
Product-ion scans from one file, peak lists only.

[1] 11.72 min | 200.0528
strong (>30%): 200.053
medium (5-30%): 159.026
weak (<5%): 115.054
